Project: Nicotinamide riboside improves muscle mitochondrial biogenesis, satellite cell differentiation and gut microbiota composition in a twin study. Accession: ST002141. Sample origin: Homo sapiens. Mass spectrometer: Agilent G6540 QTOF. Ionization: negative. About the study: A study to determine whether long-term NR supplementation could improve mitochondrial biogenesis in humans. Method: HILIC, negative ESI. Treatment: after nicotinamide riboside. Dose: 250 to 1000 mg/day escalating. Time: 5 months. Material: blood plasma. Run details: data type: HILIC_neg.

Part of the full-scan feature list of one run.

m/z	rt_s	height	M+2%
516.994	6	1.3e3	-
522.994	9	1.4e3	-
368.990	9	1.3e3	-
452.995	10	1.3e3	-
244.987	11	1.4e3	-
599.006	13	1.3e3	-
318.986	13	1.7e3	-
580.992	13	1.6e3	-
382.995	21	1.4e3	-
428.993	22	1.3e3	-
439.001	22	1.3e3	-
1333.266	24	1.7e3	-
1269.252	24	1.7e3	-
1085.229	25	7.4e4	7
1149.242	25	5.8e4	-
1213.255	25	4.8e4	-
1277.267	25	4.0e4	10
1341.279	25	3.3e4	10
1405.291	25	2.9e4	12
1469.304	25	2.1e4	13
1533.318	25	1.6e4	14
1597.329	25	1.2e4	16
1191.255	25	4.8e3	-
1319.279	25	4.1e3	-
1383.293	25	3.1e3	-
1113.254	25	2.9e3	-
1211.237	25	2.7e3	-
1447.303	25	2.5e3	-
1511.317	25	2.1e3	-
356.996	25	1.6e3	-
701.155	26	2.1e5	-
765.167	26	2.1e5	3
829.180	26	1.8e5	4
637.142	26	1.6e5	-
893.192	26	1.4e5	4
957.205	26	1.1e5	5
1021.217	26	8.9e4	6
573.129	26	7.1e4	-
743.166	26	1.7e4	-
807.179	26	1.5e4	-
871.193	26	1.2e4	-
935.205	26	1.0e4	-
999.216	26	9.0e3	-
729.183	26	8.0e3	-
793.197	26	7.6e3	-
1063.228	26	6.8e3	-
857.208	26	6.5e3	-
763.150	26	6.3e3	-
955.187	26	5.7e3	-
1127.242	26	5.6e3	-
921.220	26	5.6e3	-
985.232	26	4.9e3	-
1019.200	26	4.8e3	-
1083.213	26	4.4e3	-
1255.266	26	4.2e3	-
1147.224	26	3.2e3	-
679.153	26	1.7e4	-
615.140	26	1.5e4	-
551.127	26	9.9e3	-
509.117	26	9.8e3	-
306.998	26	2.1e3	-
324.994	26	2.1e3	-
284.997	26	1.7e3	-
486.999	26	1.5e3	-
250.993	26	1.4e3	-
741.005	26	1.3e3	-
583.256	27	9.1e4	-
68.996	27	6.8e3	-
308.998	27	2.8e3	-
144.992	27	2.8e3	-
423.001	27	2.0e3	-
450.997	27	2.0e3	-
481.003	27	1.9e3	-
416.999	27	1.9e3	-
567.000	27	1.7e3	-
468.995	27	1.7e3	-
498.997	27	1.7e3	-
446.995	27	1.7e3	-
436.998	27	1.7e3	-
474.998	27	1.6e3	-
659.003	27	1.5e3	-
415.001	27	1.5e3	-
513.002	27	1.4e3	-
532.998	27	1.4e3	-
563.002	27	1.4e3	-
600.999	27	1.4e3	-
611.003	27	1.4e3	-
507.001	27	1.3e3	-
595.493	27	1.8e4	-
593.478	27	1.7e4	-
334.995	27	2.5e3	-
473.000	27	2.0e3	-
587.005	27	2.0e3	-
448.998	27	1.9e3	-
599.002	27	1.8e3	-
494.998	27	1.8e3	-
461.001	27	1.7e3	-
508.994	27	1.7e3	-
488.999	27	1.7e3	-
631.002	27	1.7e3	-
426.993	27	1.7e3	-
291.004	27	1.6e3	-
559.003	27	1.6e3	-
322.994	27	1.6e3	-
593.005	27	1.5e3	-
192.991	27	1.5e3	-
412.999	27	1.5e3	-
525.003	27	1.5e3	-
689.002	27	1.4e3	-
292.989	27	1.4e3	-
338.996	27	1.4e3	-
464.999	27	1.4e3	-
715.001	27	1.4e3	-
316.997	27	1.4e3	-
590.996	27	1.4e3	-
725.002	27	1.3e3	-
276.993	28	3.6e3	-
391.000	28	2.9e3	-
358.997	28	2.6e3	-
293.177	28	2.6e3	-
259.001	28	2.4e3	-
368.989	28	2.3e3	-
373.003	28	2.1e3	-
522.999	28	2.1e3	-
344.987	28	2.0e3	-
384.997	28	1.9e3	-
302.993	28	1.9e3	-
452.998	28	1.8e3	-
400.994	28	1.8e3	-
476.999	28	1.8e3	-
505.004	28	1.8e3	-
380.997	28	1.8e3	-
430.995	28	1.8e3	-
418.995	28	1.8e3	-
581.001	28	1.7e3	-
663.007	28	1.7e3	-
549.001	28	1.7e3	-
383.000	28	1.7e3	-
594.998	28	1.7e3	-
561.003	28	1.7e3	-
410.993	28	1.6e3	-
336.992	28	1.6e3	-
694.999	28	1.6e3	-
534.998	28	1.6e3	-
544.998	28	1.6e3	-
516.999	28	1.6e3	-
493.001	28	1.6e3	-
352.994	28	1.5e3	-
575.004	28	1.5e3	-
665.006	28	1.5e3	-
497.000	28	1.5e3	-
710.996	28	1.5e3	-
320.997	28	1.5e3	-
428.998	28	1.4e3	-
538.999	28	1.4e3	-
767.006	28	1.4e3	-
640.999	28	1.4e3	-
252.990	28	1.4e3	-
657.004	28	1.4e3	-
603.000	28	1.4e3	-
288.998	28	1.4e3	-
733.004	28	1.3e3	-
471.001	28	1.3e3	-
312.993	28	1.3e3	-
691.003	28	1.3e3	-
765.005	28	1.3e3	-
683.008	28	1.3e3	-
244.988	29	2.7e3	-
324.991	29	2.3e3	-
226.994	29	1.8e3	-
350.993	29	1.8e3	-
386.993	29	1.8e3	-
632.999	29	1.7e3	-
370.998	29	1.7e3	-
564.999	29	1.7e3	-
462.996	29	1.7e3	-
577.000	29	1.6e3	-
677.004	29	1.6e3	-
438.997	29	1.5e3	-
362.996	29	1.5e3	-
669.005	29	1.5e3	-
753.010	29	1.5e3	-
570.996	29	1.5e3	-
693.007	29	1.4e3	-
713.006	29	1.4e3	-
537.000	29	1.3e3	-
444.999	29	1.3e3	-
543.003	29	1.3e3	-
697.003	29	1.3e3	-
364.994	29	1.3e3	-
465.305	29	4.9e3	-
356.997	29	2.2e3	-
583.000	29	1.7e3	-
649.003	29	1.5e3	-
455.001	29	1.4e3	-
228.992	29	1.4e3	-
727.005	29	1.3e3	-
230.988	30	1.6e3	-
723.005	30	1.5e3	-
637.009	30	1.5e3	-
737.004	30	1.4e3	-
667.002	30	1.4e3	-
470.996	30	1.4e3	-
606.999	30	1.3e3	-
617.001	30	1.3e3	-
213.023	30	1.3e4	-
203.001	30	3.7e3	-
745.003	30	1.3e3	-
614.999	31	1.7e3	-
468.991	32	1.3e3	-
187.007	32	3.6e4	-
396.999	32	2.0e3	-
374.992	32	1.9e3	-
382.995	32	1.4e3	-
172.992	33	1.9e4	-
57.976	34	2.6e3	-
367.159	35	3.2e4	-
735.323	35	1.4e4	-
737.337	35	9.9e3	-
229.861	35	2.4e3	-
287.836	35	1.6e3	-
369.174	35	1.3e4	-
180.878	37	2.8e3	-
360.994	37	1.3e3	-
212.003	38	1.2e4	-
178.881	38	5.1e3	-
434.993	38	1.7e3	-
356.993	38	1.7e3	-
420.999	39	1.5e3	-
509.000	39	1.4e3	-
527.002	39	1.3e3	-
850.559	40	1.3e4	-
852.573	40	1.2e4	-
854.589	40	9.3e3	-
341.001	40	2.1e3	-
218.987	40	1.8e3	-
291.002	40	1.6e3	-
482.996	40	1.5e3	-
426.992	40	1.4e3	-
370.996	40	1.4e3	-
826.560	40	2.8e4	-
824.544	40	7.8e3	-
440.998	40	2.0e3	-
437.001	40	1.6e3	-
336.989	40	1.6e3	-
605.002	40	1.6e3	-
468.995	40	1.5e3	-
316.993	40	1.4e3	-
828.574	41	1.7e4	-
830.590	41	9.4e3	19
268.988	41	1.7e3	-
1586.137	41	1.6e3	-
394.993	41	1.4e3	-
352.995	41	1.4e3	-
519.000	41	1.3e3	-
687.002	41	1.3e3	-
802.561	41	4.4e4	-
804.574	41	2.2e4	12
776.545	41	1.1e4	15
800.543	41	4.3e3	-
444.995	41	1.8e3	-
435.000	41	1.5e3	-
418.998	41	1.4e3	-
1588.150	41	1.4e3	-
513.000	41	1.3e3	-
373.005	42	1.6e3	-
324.994	42	1.5e3	-
318.993	42	1.5e3	-
336.995	42	1.5e3	-
420.994	43	1.5e3	-
601.000	43	1.5e3	-
322.994	43	1.3e3	-
280.987	43	1.3e3	-
764.520	43	1.8e3	-
180.879	44	1.8e3	-
738.508	44	1.7e3	-
388.997	44	1.5e3	-
178.881	44	3.1e3	-
103.040	46	4.9e3	-
432.998	46	1.3e3	-
117.056	48	2.3e4	-
356.993	48	1.5e3	-
341.000	49	1.4e3	-
586.997	49	1.3e3	-
129.056	55	1.8e4	-
747.564	57	3.5e3	22
764.555	59	6.1e3	16
762.540	59	3.7e3	-
61.988	59	2.2e3	-
736.523	59	2.0e3	-
745.548	61	2.2e3	-
382.997	61	1.6e3	-
144.992	62	3.3e3	-
308.998	62	2.9e3	-
194.989	62	2.3e3	-
341.001	62	2.3e3	-
374.992	62	2.0e3	-
384.999	62	2.0e3	-
719.532	62	2.0e3	-
366.997	62	1.8e3	-
284.998	62	1.7e3	-
324.991	62	1.7e3	-
130.992	62	1.7e3	-
546.999	62	1.6e3	-
332.997	62	1.5e3	-
432.998	62	1.5e3	-
568.998	62	1.5e3	-
402.997	62	1.5e3	-
396.995	62	1.5e3	-
533.002	62	1.5e3	-
585.001	62	1.4e3	-
436.995	62	1.4e3	-
711.003	62	1.4e3	-
421.000	62	1.3e3	-
398.997	62	1.3e3	-
496.999	62	1.3e3	-
562.996	62	1.3e3	-
112.986	62	6.1e4	-
238.078	62	2.6e4	-
103.040	62	2.6e4	-
178.051	62	1.8e4	-
68.996	62	1.3e4	-
129.056	62	3.8e3	-
162.983	62	3.6e3	-
276.993	62	3.3e3	-
226.995	62	3.1e3	-
477.162	62	2.6e3	-
434.995	62	2.3e3	-
259.000	62	2.2e3	-
479.263	62	2.2e3	-
440.997	62	2.0e3	-
350.994	62	2.0e3	-
418.995	62	2.0e3	-
118.993	62	2.0e3	-
468.996	62	1.8e3	-
458.990	62	1.8e3	-
302.993	62	1.8e3	-
373.003	62	1.7e3	-
318.990	62	1.7e3	-
399.002	62	1.6e3	-
306.997	62	1.6e3	-
480.996	62	1.6e3	-
240.991	62	1.6e3	-
500.997	62	1.6e3	-
494.997	62	1.5e3	-
544.998	62	1.5e3	-
444.995	62	1.5e3	-
394.991	62	1.5e3	-
474.995	62	1.5e3	-
516.998	62	1.5e3	-
180.990	62	1.5e3	-
487.002	62	1.5e3	-
426.990	62	1.4e3	-
274.995	62	1.4e3	-
565.001	62	1.4e3	-
224.997	62	1.4e3	-
582.996	62	1.4e3	-
450.995	62	1.4e3	-
405.000	62	1.4e3	-
455.002	62	1.4e3	-
518.996	62	1.3e3	-
462.997	62	1.3e3	-
414.998	62	1.3e3	-
392.992	62	1.3e3	-
470.994	62	1.3e3	-
168.991	62	1.3e3	-
378.996	62	1.3e3	-
344.990	62	1.3e3	-
592.997	62	1.3e3	-
651.003	62	1.3e3	95
448.306	63	1.2e4	-
408.994	63	2.5e3	-
472.999	63	1.7e3	-
192.991	63	1.7e3	-
416.997	63	1.7e3	-
334.992	63	1.7e3	-
566.998	63	1.7e3	-
406.995	63	1.7e3	-
615.000	63	1.6e3	-
430.997	63	1.5e3	-
352.994	63	1.5e3	-
534.995	63	1.4e3	-
531.002	63	1.4e3	-
388.993	63	1.4e3	-
464.996	63	1.4e3	-
386.991	63	1.4e3	-
555.003	63	1.4e3	-
528.998	63	1.4e3	-
498.997	63	1.3e3	-
663.006	63	1.3e3	-
254.990	63	1.3e3	-
637.001	63	1.3e3	-
466.998	63	1.5e3	-
400.998	63	1.5e3	-
588.995	63	1.4e3	-
458.994	63	1.3e3	-
420.994	65	1.4e3	-
115.040	66	6.7e3	-
505.001	66	1.3e3	-
356.992	67	1.4e3	-
